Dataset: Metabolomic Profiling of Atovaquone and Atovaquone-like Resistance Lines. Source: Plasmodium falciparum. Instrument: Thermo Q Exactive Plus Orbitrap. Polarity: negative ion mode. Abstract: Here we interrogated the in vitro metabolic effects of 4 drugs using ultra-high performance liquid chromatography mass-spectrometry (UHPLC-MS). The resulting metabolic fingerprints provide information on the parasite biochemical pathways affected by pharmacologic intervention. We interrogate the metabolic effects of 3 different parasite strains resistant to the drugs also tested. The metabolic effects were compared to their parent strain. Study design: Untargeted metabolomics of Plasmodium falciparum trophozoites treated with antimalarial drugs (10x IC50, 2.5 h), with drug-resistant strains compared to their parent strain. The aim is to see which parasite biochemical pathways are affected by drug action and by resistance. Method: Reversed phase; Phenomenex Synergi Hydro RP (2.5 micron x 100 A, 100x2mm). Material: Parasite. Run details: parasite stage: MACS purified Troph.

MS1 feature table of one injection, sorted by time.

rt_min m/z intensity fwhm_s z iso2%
15.92 265.127 3.3e5 19 1 -
15.92 264.131 1.6e5 20 1 20
15.92 301.214 1.1e5 14 1 -
15.92 420.297 1.1e5 16 1 -
15.93 299.234 1.6e5 25 1 -
15.95 517.422 6.6e5 15 1 5
15.95 256.228 2.8e5 9 1 -
15.98 417.334 1.1e5 18 - -
16.03 339.145 1.3e5 7 1 -
16.04 446.349 1.2e5 10 1 -
16.04 486.691 9.3e4 10 2 -
16.07 392.264 1.4e5 12 1 -
16.08 393.290 3.1e5 16 1 30
16.08 406.281 2.5e5 9 1 -
16.08 808.120 2.1e5 14 1 -
16.08 531.402 1.1e5 7 1 -
16.08 403.556 9.5e4 13 - -
16.08 445.700 9.3e4 8 2 -
16.14 345.276 3.1e5 17 - -
16.14 359.125 3.1e5 7 1 -
16.14 355.141 3.1e5 13 1 -
16.14 285.255 2.8e5 14 - -
16.14 401.339 2.5e5 16 1 -
16.14 274.203 1.7e5 11 1 -
16.16 268.228 4.4e5 9 1 -
16.17 387.287 1.3e5 10 1 -
16.17 656.303 1.2e5 8 1 -
16.19 287.198 2.9e5 23 1 -
16.19 270.244 1.5e5 9 1 -
16.22 658.118 1.3e5 12 1 -
16.27 259.166 2.9e5 14 1 -
16.27 763.365 2.2e5 8 1 10
16.28 339.145 1.3e5 8 1 -
16.28 290.198 1.0e5 46 1 -
16.30 570.449 1.3e5 8 1 -
16.31 372.240 2.4e5 9 1 -
16.31 441.298 1.8e5 10 1 -
16.31 472.303 1.4e5 7 1 -
16.31 429.297 1.4e5 7 1 -
16.31 440.314 1.3e5 9 1 -
16.32 294.133 5.9e5 8 1 -
16.32 425.266 4.7e5 7 1 -
16.32 317.158 3.9e5 9 1 25
16.33 254.140 1.7e5 9 1 -
16.42 326.198 4.3e5 10 1 -
16.42 302.197 2.1e5 19 1 -
16.42 272.187 1.5e5 15 - -
16.42 914.389 1.0e5 9 1 12
16.42 432.181 9.9e4 7 1 -
16.47 278.176 1.3e5 10 1 -
16.48 310.239 5.6e5 10 1 2
16.48 324.255 2.2e5 10 1 -
16.50 270.171 1.2e5 20 1 -
16.51 260.187 1.5e5 12 1 -
16.55 355.140 3.8e5 8 1 -
16.56 392.264 1.6e5 7 1 -
16.57 401.339 2.3e5 12 1 -
16.61 445.365 1.4e5 8 1 -
16.63 405.283 5.4e5 22 1 38
16.63 371.171 1.4e5 8 1 -
16.63 373.307 1.3e5 21 1 -
16.63 250.181 1.1e5 9 1 -
16.63 268.192 1.1e5 10 1 -
16.64 601.516 3.7e5 7 1 -
16.64 503.388 2.0e5 8 1 -
16.64 460.365 1.1e5 13 1 -
16.65 382.258 3.2e5 10 1 -
16.67 284.187 3.6e5 10 - -
16.67 544.433 1.9e5 8 1 5
16.68 303.192 2.0e5 12 - -
16.72 258.135 4.0e5 9 1 -
16.72 342.229 9.8e4 22 1 -
16.73 316.213 3.4e5 14 1 -
16.73 387.287 1.7e5 13 1 -
16.73 515.407 9.9e4 9 1 -
16.74 274.166 6.1e5 13 1 -
16.74 264.137 3.3e5 12 1 34
16.75 388.271 3.0e5 12 1 -
16.78 499.412 4.2e5 10 1 5
16.78 457.329 1.5e5 9 1 -
16.78 397.307 1.2e5 12 1 -
16.79 429.370 4.8e5 17 - -
16.79 252.197 1.2e5 10 - -
16.79 443.349 1.0e5 15 - -
16.82 513.391 1.0e5 10 1 -
16.83 376.269 1.7e5 12 1 -
16.85 390.248 1.3e5 9 1 -
16.85 430.373 1.2e5 16 1 -
16.85 331.265 9.5e4 14 - -
16.86 264.197 5.8e5 9 1 -
16.86 332.262 4.5e5 14 1 -
16.86 299.271 2.9e5 9 1 -
16.86 352.247 2.5e5 14 1 -
16.86 299.007 1.5e5 77 1 -
16.90 258.171 1.8e5 11 1 -
16.90 483.417 1.0e5 6 1 -
16.92 270.208 2.2e5 9 1 -
16.96 420.287 1.1e5 7 1 -
16.97 425.302 2.6e5 8 1 -
16.98 441.297 5.5e5 9 1 4
16.98 371.255 2.5e5 9 1 -
17.00 425.266 7.4e5 6 1 3
17.00 372.239 1.2e5 9 1 -
17.00 370.119 9.7e4 9 1 -
17.01 317.158 3.9e5 10 1 26
17.01 447.248 1.7e5 6 1 -
17.02 376.136 1.1e5 9 1 -
17.02 588.168 1.0e5 6 1 -
17.02 767.396 1.0e5 6 1 -
17.03 552.438 6.4e5 8 1 6
17.04 435.052 1.4e5 9 1 -
17.04 375.031 9.8e4 7 1 -
17.05 260.187 1.3e5 23 1 -
17.07 375.279 4.1e5 11 1 31
17.07 260.150 2.1e5 21 - -
17.08 359.255 4.7e5 19 1 -
17.08 339.302 3.5e5 13 1 -
17.08 385.307 3.0e5 23 1 -
17.08 402.297 1.2e5 11 1 -
17.08 427.354 9.7e4 12 1 -
17.10 422.303 4.9e5 6 1 3
17.10 252.161 1.7e5 10 1 -
17.10 276.029 9.9e4 3 - -
17.12 255.171 1.6e5 11 - -
17.12 368.292 1.2e5 7 1 -
17.12 289.213 1.2e5 18 - -
17.12 301.213 1.0e5 15 1 -
17.12 275.186 9.8e4 7 1 -
17.13 369.276 1.7e5 11 1 -
17.13 419.339 1.6e5 5 1 -
17.14 296.187 5.1e5 8 1 -
17.15 261.134 1.1e5 10 - -
17.16 488.163 1.4e5 8 1 38
17.18 338.022 1.5e5 8 1 36
17.18 629.315 1.2e5 6 1 34
17.19 357.029 5.4e5 6 1 34
17.19 530.173 4.4e5 6 1 36
17.19 279.018 3.6e5 6 1 -
17.19 343.260 2.0e5 10 1 -
17.20 555.053 1.8e5 5 1 7
17.22 314.197 1.5e5 14 1 -
17.24 377.294 9.6e4 11 1 30
17.25 379.297 1.2e5 9 1 -
17.25 302.234 1.1e5 11 1 -
17.26 356.208 1.7e5 10 1 -
17.26 266.213 1.4e5 9 1 -
17.26 429.370 1.3e5 10 1 -
17.27 332.262 3.3e5 8 1 10
17.27 338.270 9.6e4 8 1 -
17.28 352.247 1.9e5 8 1 -
17.28 376.269 1.0e5 7 - -
17.30 428.313 3.2e5 9 1 -
17.31 284.187 3.8e5 9 1 -
17.35 282.244 1.9e5 6 1 -
17.35 299.198 1.2e5 7 1 -
17.36 278.116 1.6e5 7 - -
17.38 336.179 1.1e5 14 - -
17.39 390.151 1.7e5 14 1 -
17.39 442.282 9.7e4 8 1 -
17.40 439.282 2.6e5 9 - -
17.40 480.308 2.1e5 5 1 -
17.40 294.133 1.9e5 15 1 -
17.40 330.177 1.3e5 16 - -
17.41 566.454 6.7e5 8 1 6
17.41 290.158 4.1e5 10 1 -
17.41 287.166 1.6e5 8 - -
17.41 466.329 1.5e5 7 1 -
17.41 483.307 1.3e5 9 1 -
17.41 452.314 1.2e5 6 - -
17.41 289.162 1.1e5 9 - -
17.41 551.265 1.1e5 6 - -
17.41 408.237 9.5e4 12 1 -
17.42 471.344 4.6e5 8 1 -
17.42 322.133 4.2e5 9 1 4
17.42 525.355 2.9e5 10 1 -
17.42 549.388 2.7e5 6 1 -
17.42 324.122 2.5e5 8 1 -
17.42 262.121 2.2e5 9 1 41
17.42 384.134 1.8e5 10 1 -
17.42 284.104 1.7e5 8 1 29
17.42 472.311 1.4e5 8 - -
17.42 509.323 1.3e5 9 1 -
17.42 467.312 1.1e5 9 1 -
17.42 557.282 1.1e5 11 - -
17.42 524.286 1.0e5 9 - -
17.42 311.123 9.7e4 7 - -
17.42 346.104 9.2e4 10 - -
17.43 718.397 7.0e5 5 1 9
17.43 527.407 6.9e5 6 1 6
17.43 724.414 5.2e5 6 1 9
17.43 413.264 2.2e5 8 - -
17.43 469.328 1.8e5 10 - -
17.43 470.324 1.2e5 11 - -
17.44 386.255 5.5e5 13 1 -
17.44 439.318 4.3e5 8 1 -
17.44 522.355 2.0e5 6 1 -
17.45 288.162 6.6e5 9 1 -
17.45 471.308 4.8e5 8 - -
17.45 457.328 2.9e5 10 1 -
17.45 292.154 1.9e5 9 1 -
